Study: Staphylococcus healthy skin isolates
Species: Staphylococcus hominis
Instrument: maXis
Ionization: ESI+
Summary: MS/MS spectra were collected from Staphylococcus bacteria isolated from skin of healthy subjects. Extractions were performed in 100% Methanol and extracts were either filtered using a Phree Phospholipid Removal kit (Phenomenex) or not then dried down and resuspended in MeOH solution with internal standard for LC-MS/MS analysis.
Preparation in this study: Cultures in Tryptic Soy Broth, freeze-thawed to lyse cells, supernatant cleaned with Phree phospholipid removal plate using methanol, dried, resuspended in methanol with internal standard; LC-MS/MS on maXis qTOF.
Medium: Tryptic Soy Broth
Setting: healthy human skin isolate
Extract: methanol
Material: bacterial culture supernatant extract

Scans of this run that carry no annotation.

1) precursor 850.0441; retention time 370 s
ms2:
  234.9679: 11
  250.9127: 17
  292.9437: 17
  317.9721: 11
  319.9426: 11
  359.9915: 12
  385.3640: 14
  422.7904: 12
  431.9367: 14
  446.7686: 11
  451.9812: 11
  534.2659: 14
  539.1117: 13
  655.9703: 20
  693.9902: 13
  807.8926: 17
  807.9379: 29
  808.0028: 100
  808.9716: 31
  809.0236: 27
  811.4066: 11
  850.0452: 44

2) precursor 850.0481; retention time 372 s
ms2:
  229.2211: 13
  230.9166: 9
  280.8757: 10
  282.1617: 9
  299.9310: 11
  325.9724: 10
  394.1483: 11
  441.8857: 9
  453.2530: 11
  467.6829: 12
  467.9711: 10
  472.9685: 14
  563.9661: 11
  675.9727: 16
  695.9316: 10
  696.0035: 14
  807.9120: 10
  808.0060: 100
  808.9645: 13
  809.0165: 18
  809.0819: 12
  850.0466: 28

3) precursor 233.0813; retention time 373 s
ms2:
  95.0881: 23
  107.0546: 22
  163.0890: 9
  163.1169: 100
  164.0735: 22
  211.9437: 10
  228.9564: 14
  233.0836: 15

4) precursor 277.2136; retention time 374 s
ms2:
  80.9524: 6
  173.1473: 6
  202.1226: 3
  203.0180: 5
  270.0567: 3
  277.2120: 100

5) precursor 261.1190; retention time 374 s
ms2:
  124.9322: 5
  164.9303: 12
  175.0911: 14
  194.9355: 13
  261.1167: 100

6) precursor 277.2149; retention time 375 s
ms2:
  165.0267: 18
  214.8672: 15
  219.1186: 21
  221.1226: 15
  244.1959: 8
  260.1008: 15
  277.2155: 100

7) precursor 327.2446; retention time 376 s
ms2:
  132.0984: 59
  169.1426: 32
  173.0076: 79
  175.0392: 50
  213.1429: 46
  253.1322: 21
  267.2616: 26
  269.0012: 30
  269.1658: 33
  270.1464: 36
  271.1471: 41
  271.1921: 100
  272.1825: 63
  274.8553: 45
  281.1522: 44
  283.2265: 47
  297.1823: 33
  298.2017: 26
  303.0462: 23
  309.0677: 46
  323.0547: 33
  325.1709: 25

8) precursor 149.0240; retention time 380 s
ms2:
  105.0714: 11
  121.0279: 9
  131.9765: 12
  149.0231: 100

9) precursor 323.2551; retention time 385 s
ms2:
  98.1307: 5
  135.1190: 8
  202.0773: 13
  209.2032: 12
  283.2611: 6
  301.0826: 7
  303.1011: 6
  307.2565: 6
  323.2529: 100

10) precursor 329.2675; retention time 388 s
ms2:
  84.0357: 20
  109.1048: 26
  123.1059: 14
  137.0547: 20
  137.1315: 27
  169.9631: 24
  208.1323: 23
  213.1688: 27
  214.1574: 25
  245.2139: 21
  253.2177: 13
  263.1809: 19
  268.2735: 17
  275.1497: 15
  293.1813: 12
  299.2445: 20
  303.1302: 12
  310.3137: 20
  311.2656: 15
  327.2488: 21
  327.3284: 16
  329.2701: 100

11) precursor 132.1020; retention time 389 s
ms2:
  86.0953: 37
  132.1045: 100

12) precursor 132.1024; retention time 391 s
ms2:
  113.0627: 12
  132.1031: 100

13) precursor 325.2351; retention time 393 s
ms2:
  95.0881: 79
  171.0199: 55
  209.1933: 49
  231.1231: 51
  244.1273: 54
  310.3174: 100
  323.2651: 96

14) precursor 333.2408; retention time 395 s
ms2:
  219.2157: 10
  284.9376: 10
  331.0150: 10
  331.3251: 11
  333.2378: 100

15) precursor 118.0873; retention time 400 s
ms2:
  118.0462: 4
  118.0646: 13
  118.0882: 100

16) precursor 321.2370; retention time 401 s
ms2:
  118.0889: 98
  243.0509: 96
  258.1339: 100
  261.1180: 63
  317.0747: 81
  319.2961: 52

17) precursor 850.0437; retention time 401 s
ms2:
  167.0301: 16
  244.1128: 16
  299.9319: 22
  316.1087: 9
  332.9988: 9
  354.8464: 14
  388.9920: 10
  397.8651: 14
  401.0006: 10
  406.9503: 10
  418.8744: 9
  423.8943: 9
  433.9221: 9
  523.9638: 9
  543.9147: 11
  675.9589: 15
  687.1122: 9
  701.2946: 9
  749.0819: 10
  807.9259: 16
  808.0130: 100
  809.0129: 28

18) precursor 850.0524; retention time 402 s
ms2:
  227.9254: 25
  236.9655: 14
  238.8543: 13
  245.9261: 17
  249.9074: 15
  250.9213: 12
  252.1118: 13
  262.0064: 17
  281.8373: 12
  299.1607: 15
  299.9321: 13
  481.0205: 14
  483.9522: 18
  563.9575: 17
  619.4009: 13
  626.2669: 13
  675.9902: 34
  689.0330: 14
  807.8555: 16
  808.0007: 100
  809.0135: 44
  850.0507: 66

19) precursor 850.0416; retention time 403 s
ms2:
  247.9014: 7
  254.9604: 6
  319.9269: 8
  380.0111: 6
  391.9377: 8
  431.9640: 14
  446.9038: 7
  462.0095: 10
  468.0739: 11
  476.8640: 11
  543.9180: 6
  563.9641: 6
  572.0016: 6
  654.7650: 7
  675.1745: 6
  675.9031: 11
  675.9633: 11
  675.9991: 11
  676.0497: 10
  677.0072: 6
  807.9988: 100
  809.0129: 33

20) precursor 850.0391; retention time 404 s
ms2:
  195.9926: 18
  226.9905: 14
  245.9417: 16
  248.9126: 12
  344.9051: 13
  357.8939: 12
  357.9400: 12
  359.9556: 13
  385.1040: 15
  389.1987: 19
  391.9386: 16
  405.1708: 12
  500.9974: 21
  539.0773: 17
  543.9331: 21
  635.9631: 28
  675.9734: 13
  807.9946: 100
  809.0060: 18
  809.0349: 22
  810.0239: 16
  850.0472: 38

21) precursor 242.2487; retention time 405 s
ms2:
  84.0468: 6
  171.1078: 7
  197.1355: 9
  200.8510: 8
  218.9497: 8
  225.1785: 9
  242.2486: 100

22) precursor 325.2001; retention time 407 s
ms2:
  244.1622: 8
  267.2296: 6
  285.2900: 9
  302.9296: 9
  309.2980: 8
  321.0429: 8
  323.2554: 12
  325.2025: 100

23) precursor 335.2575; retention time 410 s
ms2:
  95.0887: 22
  128.1061: 28
  170.1537: 24
  182.0815: 13
  197.1694: 21
  198.1938: 19
  212.1818: 18
  238.2176: 17
  249.2292: 13
  266.2532: 12
  301.3040: 15
  319.2964: 31
  320.2939: 12
  333.2868: 14
  335.2602: 100

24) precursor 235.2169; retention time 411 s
ms2:
  234.1214: 13
  235.1116: 23
  235.1389: 18
  235.1772: 29
  235.2174: 100

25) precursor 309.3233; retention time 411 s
ms2:
  123.1126: 10
  171.0174: 13
  274.0938: 13
  277.0623: 6
  309.3216: 100

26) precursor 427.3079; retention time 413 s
ms2:
  142.9083: 16
  229.0630: 7
  249.1246: 10
  357.2499: 23
  369.2900: 18
  402.8209: 13
  425.1127: 14
  425.2851: 39
  427.3057: 100

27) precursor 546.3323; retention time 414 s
ms2:
  160.9662: 6
  231.1025: 5
  246.0406: 4
  256.0621: 5
  263.0485: 25
  264.0491: 7
  319.1115: 33
  320.0931: 4
  375.1746: 79
  376.1765: 26
  393.1730: 5
  431.1956: 4
  431.2393: 15
  432.2345: 10
  472.2099: 4
  487.2425: 24
  487.2986: 100
  488.2341: 5
  488.3000: 45
  489.3169: 9
  506.1165: 4

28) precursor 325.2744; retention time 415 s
ms2:
  99.0347: 46
  135.1157: 75
  144.1039: 69
  151.0933: 73
  177.0941: 20
  205.0976: 100
  214.9500: 69
  307.2350: 63
  307.2690: 66

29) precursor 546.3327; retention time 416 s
ms2:
  181.0613: 10
  229.1332: 5
  243.0787: 6
  263.0041: 7
  263.0464: 31
  267.1198: 5
  281.0554: 5
  283.2845: 8
  319.1043: 40
  320.1130: 17
  375.1703: 66
  376.1709: 14
  378.7022: 5
  431.1763: 8
  431.2330: 56
  432.2422: 10
  433.2206: 5
  433.2556: 10
  487.2945: 100
  488.3015: 30
  489.2828: 8
  505.2892: 6

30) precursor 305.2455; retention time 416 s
ms2:
  107.9655: 100
